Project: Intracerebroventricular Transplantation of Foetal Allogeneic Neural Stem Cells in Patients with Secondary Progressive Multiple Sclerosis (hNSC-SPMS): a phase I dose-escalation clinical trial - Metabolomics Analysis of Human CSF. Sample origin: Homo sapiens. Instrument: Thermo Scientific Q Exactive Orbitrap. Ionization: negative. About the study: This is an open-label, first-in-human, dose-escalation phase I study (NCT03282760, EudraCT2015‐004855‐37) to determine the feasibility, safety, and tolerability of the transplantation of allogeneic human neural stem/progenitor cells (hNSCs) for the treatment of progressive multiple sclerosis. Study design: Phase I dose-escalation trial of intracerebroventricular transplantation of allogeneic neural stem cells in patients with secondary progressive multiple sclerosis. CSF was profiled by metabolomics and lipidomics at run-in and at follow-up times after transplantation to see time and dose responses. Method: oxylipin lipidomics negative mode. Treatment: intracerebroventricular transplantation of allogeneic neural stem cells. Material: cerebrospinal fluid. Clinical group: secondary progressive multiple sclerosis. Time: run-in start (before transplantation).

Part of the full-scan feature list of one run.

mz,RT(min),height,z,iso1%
174.887,2.42,2.2e4,-,-
270.171,2.42,2.2e4,-,-
252.997,2.42,2.2e4,-,-
425.916,2.42,2.2e4,-,-
235.944,2.43,1.3e5,-,-
339.956,2.43,3.8e4,-,-
209.067,2.43,3.6e4,-,-
447.064,2.43,3.5e4,-,-
353.014,2.43,3.2e4,-,-
331.071,2.43,3.2e4,-,-
573.109,2.43,2.8e4,-,-
408.952,2.43,2.6e4,-,-
344.960,2.43,2.6e4,-,-
155.950,2.43,2.5e4,-,-
435.944,2.43,2.4e4,-,-
403.198,2.43,2.3e4,-,-
104.953,2.43,2.2e4,-,-
300.026,2.43,1.2e5,-,-
301.024,2.43,9.1e4,-,-
227.129,2.43,5.1e4,-,-
405.926,2.43,4.1e4,-,-
233.947,2.43,3.6e4,-,-
270.079,2.45,1.6e5,1,16
127.039,2.45,3.8e4,-,-
321.047,2.45,4.2e4,-,-
355.969,2.45,3.3e4,-,-
327.974,2.46,5.9e4,-,-
289.166,2.46,3.2e4,-,-
201.113,2.47,1.4e5,-,-
301.006,2.48,1.5e5,-,-
381.203,2.48,1.1e5,-,-
152.034,2.48,6.2e4,-,-
285.090,2.48,3.1e4,-,-
302.005,2.48,2.9e4,-,-
296.148,2.50,3.1e4,-,-
231.967,2.50,2.7e4,-,-
159.102,2.50,8.0e4,-,-
382.207,2.50,2.8e4,-,-
239.129,2.50,2.3e4,-,-
307.856,2.51,3.6e4,-,-
300.026,2.53,8.9e4,-,-
178.993,2.54,2.3e4,-,-
397.206,2.55,4.2e4,-,-
660.001,2.55,3.4e4,-,-
197.118,2.55,2.8e4,-,-
146.922,2.56,6.6e4,-,-
187.133,2.56,6.4e4,-,-
170.832,2.56,5.9e4,-,-
104.927,2.56,2.7e4,-,-
270.216,2.57,2.4e4,-,-
237.044,2.57,2.6e4,-,-
180.973,2.58,1.1e5,-,-
118.926,2.58,5.3e4,-,-
207.836,2.58,3.6e4,-,-
417.213,2.58,3.6e4,-,-
150.982,2.58,2.3e4,-,-
180.917,2.58,2.3e4,-,-
126.880,2.58,2.2e4,-,-
253.955,2.59,7.6e4,-,-
226.997,2.59,3.8e4,-,-
164.930,2.59,3.6e4,-,-
197.807,2.60,3.4e4,-,-
281.950,2.60,3.2e4,-,-
172.829,2.60,3.1e4,-,-
586.982,2.61,2.4e4,-,-
367.159,2.62,8.3e4,1,23
152.034,2.62,6.9e4,-,-
487.255,2.62,5.8e4,1,32
183.912,2.62,3.3e4,-,-
235.926,2.62,1.3e5,-,-
182.921,2.64,2.4e4,-,-
371.190,2.64,1.4e5,1,23
245.983,2.64,2.3e4,-,-
287.045,2.65,2.9e5,-,-
242.038,2.65,1.9e5,-,-
211.046,2.65,1.7e5,-,-
243.036,2.65,1.6e5,-,-
168.999,2.65,9.3e4,-,-
365.904,2.65,8.2e4,1,26
271.156,2.65,6.2e4,-,-
385.962,2.65,5.8e4,-,-
340.964,2.65,5.8e4,-,-
151.988,2.65,5.5e4,-,-
375.933,2.65,4.6e4,-,-
277.016,2.65,4.3e4,-,-
152.985,2.65,3.8e4,-,-
152.967,2.65,3.6e4,-,-
288.044,2.65,3.6e4,-,-
289.041,2.65,3.0e4,-,-
238.078,2.65,2.8e4,-,-
343.962,2.65,2.3e4,-,-
330.935,2.65,2.2e4,-,-
485.978,2.65,2.2e4,-,-
166.923,2.70,3.8e4,-,-
195.810,2.70,2.4e4,-,-
183.102,2.71,5.7e4,-,-
315.042,2.71,2.1e4,-,-
180.923,2.72,3.3e4,-,-
369.174,2.72,2.4e4,-,-
146.922,2.74,6.6e4,-,-
195.084,2.74,4.0e4,-,-
303.182,2.75,4.0e4,-,-
431.229,2.77,1.0e5,1,23
168.835,2.77,3.9e4,-,-
245.083,2.77,3.3e4,-,-
215.129,2.77,1.2e5,-,-
118.926,2.77,4.8e4,-,-
127.039,2.77,2.8e4,-,-
661.998,2.77,2.8e4,-,-
208.061,2.77,2.5e4,-,-
240.064,2.78,4.9e4,-,-
598.008,2.79,2.2e4,-,-
310.164,2.81,1.7e5,1,15
264.158,2.81,5.8e4,-,-
239.903,2.81,5.7e4,-,-
300.135,2.81,4.2e4,-,-
225.149,2.81,3.3e4,-,-
212.916,2.81,2.5e4,-,-
237.044,2.81,3.4e4,-,-
226.987,2.83,7.1e4,-,-
146.922,2.83,6.3e4,-,-
239.949,2.83,4.3e4,-,-
251.096,2.83,2.9e4,-,-
166.050,2.84,4.2e4,-,-
201.149,2.84,3.2e4,-,-
300.026,2.85,1.4e5,-,-
301.024,2.85,1.1e5,-,-
225.007,2.85,1.0e5,-,-
345.032,2.85,4.8e4,-,-
353.014,2.85,4.8e4,-,-
367.014,2.85,4.0e4,-,-
219.845,2.85,2.6e4,-,-
250.982,2.86,3.2e4,-,-
127.039,2.86,2.8e4,-,-
150.915,2.86,2.7e4,-,-
369.174,2.88,4.8e4,-,-
528.264,2.88,2.1e4,-,-
127.039,2.89,2.5e4,-,-
322.000,2.89,2.2e4,-,-
130.983,2.92,4.2e4,-,-
179.071,2.94,3.5e4,-,-
222.085,2.94,2.4e4,-,-
269.140,2.97,2.3e4,-,-
304.040,2.97,3.3e4,-,-
199.133,2.98,1.2e5,-,-
146.922,2.99,6.4e4,-,-
273.171,2.99,6.3e4,-,-
275.042,2.99,3.6e4,-,-
291.884,2.99,2.1e4,-,-
409.235,3.00,3.0e4,-,-
253.217,3.01,3.2e4,-,-
377.004,3.02,2.3e4,-,-
289.070,3.02,3.2e4,-,-
221.082,3.03,1.9e5,1,11
302.006,3.03,7.4e4,-,-
303.003,3.03,6.6e4,-,-
347.012,3.03,5.4e4,-,-
282.995,3.03,4.6e4,-,-
118.926,3.03,4.4e4,-,-
127.039,3.03,2.8e4,-,-
296.002,3.04,2.3e4,-,-
281.137,3.04,3.7e4,-,-
211.134,3.05,3.8e4,-,-
127.039,3.05,3.1e4,-,-
449.276,3.05,2.1e4,-,-
255.160,3.05,2.1e4,-,-
116.920,3.06,3.4e4,-,-
299.187,3.06,3.1e4,-,-
257.914,3.06,3.1e4,-,-
247.983,3.06,2.9e4,-,-
317.197,3.07,5.5e4,-,-
375.025,3.08,1.9e5,1,31
357.014,3.08,9.2e4,1,26
229.144,3.10,1.1e5,1,15
240.064,3.10,4.3e4,-,-
439.153,3.10,3.5e4,-,-
229.874,3.10,2.2e4,-,-
403.946,3.10,3.2e5,1,23
315.058,3.10,2.0e5,-,-
413.975,3.10,1.3e5,1,23
351.035,3.10,9.6e4,-,-
291.016,3.10,7.0e4,-,-
353.032,3.10,6.0e4,-,-
385.022,3.10,4.7e4,-,-
300.043,3.10,4.5e4,-,-
295.155,3.10,4.3e4,-,-
316.057,3.10,3.7e4,-,-
368.977,3.10,3.3e4,-,-
317.055,3.10,2.5e4,-,-
365.035,3.10,2.3e4,-,-
359.023,3.10,2.2e4,-,-
511.292,3.11,5.6e4,-,-
239.092,3.12,2.5e5,1,13
195.102,3.12,7.6e4,-,-
261.075,3.12,3.4e4,-,-
146.922,3.13,6.1e4,-,-
249.113,3.13,5.1e4,-,-
277.031,3.15,3.1e4,-,-
464.302,3.15,2.9e4,-,-
256.192,3.15,1.0e5,-,-
221.118,3.16,1.1e5,-,-
289.106,3.16,3.4e4,-,-
127.039,3.18,2.3e4,-,-
181.897,3.20,3.7e4,-,-
221.983,3.20,4.2e4,-,-
195.139,3.20,2.6e4,-,-
315.182,3.22,6.6e4,-,-
209.154,3.22,1.7e5,1,14
253.145,3.22,9.2e4,1,18
324.218,3.22,4.4e4,-,-
321.132,3.22,2.9e4,-,-
369.174,3.24,2.4e4,-,-
300.026,3.26,5.8e4,-,-
301.024,3.26,4.1e4,-,-
373.045,3.26,3.2e5,1,28
193.086,3.26,9.2e4,-,-
427.033,3.26,2.8e4,-,-
299.027,3.27,2.8e5,-,-
255.055,3.27,4.6e4,-,-
256.236,3.27,2.6e4,-,-
389.077,3.28,8.7e4,1,31
297.583,3.28,8.3e4,-,-
359.022,3.28,7.2e4,-,-
292.016,3.28,5.5e4,-,-
296.509,3.28,5.0e4,-,-
372.973,3.28,4.8e4,-,-
216.124,3.28,3.6e4,-,-
405.028,3.28,3.4e4,-,-
101.932,3.28,3.3e4,-,-
355.029,3.28,3.2e4,-,-
359.003,3.28,3.1e4,-,-
330.237,3.28,2.6e4,-,-
458.001,3.28,2.4e4,-,-
202.939,3.28,2.2e4,-,-
102.932,3.28,2.2e4,-,-
228.168,3.28,2.1e4,-,-
300.043,3.28,2.6e5,1,9
385.023,3.28,2.6e5,1,24
413.975,3.28,2.4e5,1,25
320.033,3.28,1.9e5,1,14
686.012,3.28,1.8e5,1,54
316.057,3.28,1.7e5,-,-
461.960,3.28,1.3e5,1,27
368.977,3.28,1.3e5,1,26
684.036,3.28,1.3e5,1,50
272.993,3.28,1.2e5,-,-
301.040,3.28,1.0e5,-,-
301.006,3.28,1.0e5,-,-
357.014,3.28,1.0e5,1,31
154.946,3.28,8.3e4,-,-
454.981,3.28,8.0e4,-,-
421.085,3.28,7.6e4,-,-
419.961,3.28,7.4e4,-,-
439.923,3.28,7.4e4,1,36
434.991,3.28,6.9e4,-,-
245.997,3.28,6.6e4,-,-
228.983,3.28,6.5e4,-,-
316.445,3.28,5.7e4,-,-
561.976,3.28,5.3e4,-,-
246.994,3.28,5.0e4,-,-
405.089,3.28,4.8e4,-,-
364.931,3.28,4.7e4,-,-
257.176,3.28,4.5e4,-,-
559.996,3.28,4.5e4,-,-
400.989,3.28,4.4e4,-,-
401.951,3.28,4.4e4,-,-
293.013,3.28,4.2e4,-,-
420.958,3.28,4.1e4,-,-
431.031,3.28,3.9e4,-,-
222.679,3.28,3.8e4,-,-
399.010,3.28,3.7e4,-,-
453.013,3.28,3.6e4,-,-
282.995,3.28,3.5e4,-,-
436.970,3.28,3.3e4,-,-
441.902,3.28,3.3e4,-,-
446.994,3.28,3.0e4,-,-
383.033,3.28,3.0e4,-,-
507.031,3.28,2.9e4,-,-
393.053,3.28,2.9e4,-,-
443.899,3.28,2.9e4,-,-
271.192,3.28,2.8e4,-,-
280.988,3.28,2.6e4,-,-
521.083,3.28,2.6e4,-,-
283.192,3.28,2.4e4,-,-
287.045,3.29,1.4e5,-,-
416.962,3.29,1.4e5,1,31
375.025,3.29,1.2e5,1,35
208.975,3.29,8.3e4,-,-
527.021,3.29,7.7e4,-,-
227.986,3.29,7.2e4,-,-
321.030,3.29,6.4e4,-,-
317.627,3.29,5.9e4,-,-
371.975,3.29,5.8e4,-,-
223.376,3.29,4.3e4,-,-
451.931,3.29,4.1e4,-,-
405.053,3.29,3.7e4,-,-
433.007,3.29,3.5e4,-,-
408.931,3.29,3.4e4,-,-
215.004,3.29,3.4e4,-,-
296.519,3.29,3.3e4,-,-
397.003,3.29,3.0e4,-,-
176.962,3.29,2.8e4,-,-
174.001,3.29,2.7e4,-,-
484.950,3.29,2.6e4,-,-
259.119,3.29,2.4e4,-,-
457.965,3.29,2.2e4,-,-
487.948,3.29,2.2e4,-,-
227.165,3.29,1.1e5,-,-
240.064,3.29,5.1e4,-,-
118.926,3.30,4.3e4,-,-
261.099,3.31,2.9e4,-,-
191.107,3.31,3.0e4,-,-
205.988,3.32,3.5e4,-,-
264.030,3.33,3.6e4,-,-
177.091,3.33,3.5e4,-,-
136.862,3.33,2.7e4,-,-
241.217,3.33,2.3e4,-,-
324.218,3.36,4.5e4,-,-
181.897,3.36,2.9e4,-,-
329.234,3.37,2.3e5,1,17
243.160,3.37,7.8e4,-,-
241.181,3.37,6.0e4,-,-
384.983,3.38,1.6e5,-,-
134.894,3.38,7.5e4,-,-
328.956,3.38,3.3e5,-,-
185.118,3.38,1.3e5,-,-
371.066,3.38,9.9e4,-,-
385.979,3.38,9.7e4,-,-
206.996,3.39,3.1e5,-,-
375.024,3.39,2.6e5,-,-
310.989,3.39,2.3e5,-,-
221.048,3.39,2.2e5,-,-
286.065,3.39,2.2e5,-,-
600.026,3.39,2.1e5,-,-
384.950,3.39,1.8e5,-,-
357.014,3.39,1.7e5,-,-
151.005,3.39,1.6e5,-,-
330.953,3.39,1.5e5,-,-
383.010,3.39,1.5e5,-,-
423.936,3.39,1.4e5,-,-
192.980,3.39,1.1e5,-,-
530.043,3.40,3.4e5,1,44
242.038,3.40,3.2e5,-,-
146.922,3.40,1.7e5,-,-
439.922,3.40,1.6e5,-,-
150.008,3.40,2.6e5,-,-
277.034,3.40,2.5e5,-,-
411.238,3.40,2.1e5,-,-
381.966,3.40,2.1e5,-,-
351.034,3.40,2.1e5,-,-
433.964,3.40,1.8e5,-,-
158.978,3.40,1.5e5,-,-
173.118,3.40,1.4e5,-,-
449.951,3.40,1.2e5,-,-
203.060,3.41,1.3e5,-,-
154.086,3.41,8.3e4,-,-
121.039,3.41,7.9e4,-,-
339.984,3.41,2.9e5,-,-
463.234,3.41,2.6e5,-,-
294.994,3.41,2.1e5,-,-
381.950,3.41,1.3e5,-,-
140.071,3.41,1.2e5,-,-
223.676,3.42,1.9e5,-,-
164.926,3.42,1.8e5,-,-
224.671,3.42,1.4e5,-,-
166.043,3.42,1.1e5,-,-
327.034,3.42,1.1e5,-,-
406.972,3.43,1.0e5,-,-
353.013,3.43,8.7e4,-,-
320.985,3.43,8.7e4,-,-
340.981,3.43,1.5e5,-,-
505.980,3.43,1.1e5,-,-
342.982,3.43,8.2e4,-,-
239.669,3.43,6.5e4,-,-
128.034,3.43,6.4e4,-,-
238.670,3.44,2.3e5,-,-
382.003,3.44,2.2e5,-,-
120.055,3.44,1.1e5,-,-
355.987,3.44,1.1e5,-,-
336.989,3.44,9.9e4,-,-
656.160,3.44,7.2e4,-,-
321.982,3.44,6.6e4,-,-
144.922,3.44,6.0e4,-,-
178.098,3.44,5.8e4,-,-
159.978,3.44,4.8e4,-,-
363.925,3.44,2.1e5,-,-
143.045,3.44,9.0e4,-,-
215.009,3.44,7.9e4,-,-
125.034,3.44,4.9e4,-,-
161.012,3.44,4.2e4,-,-
168.102,3.44,4.0e4,-,-
365.921,3.45,1.6e5,-,-
499.090,3.45,1.1e5,-,-
138.055,3.45,5.8e4,-,-
208.953,3.45,5.6e4,-,-
573.968,3.45,4.6e4,-,-
167.082,3.45,4.4e4,-,-
371.958,3.45,4.2e4,-,-
105.044,3.45,4.1e4,-,-
423.975,3.45,3.2e4,-,-
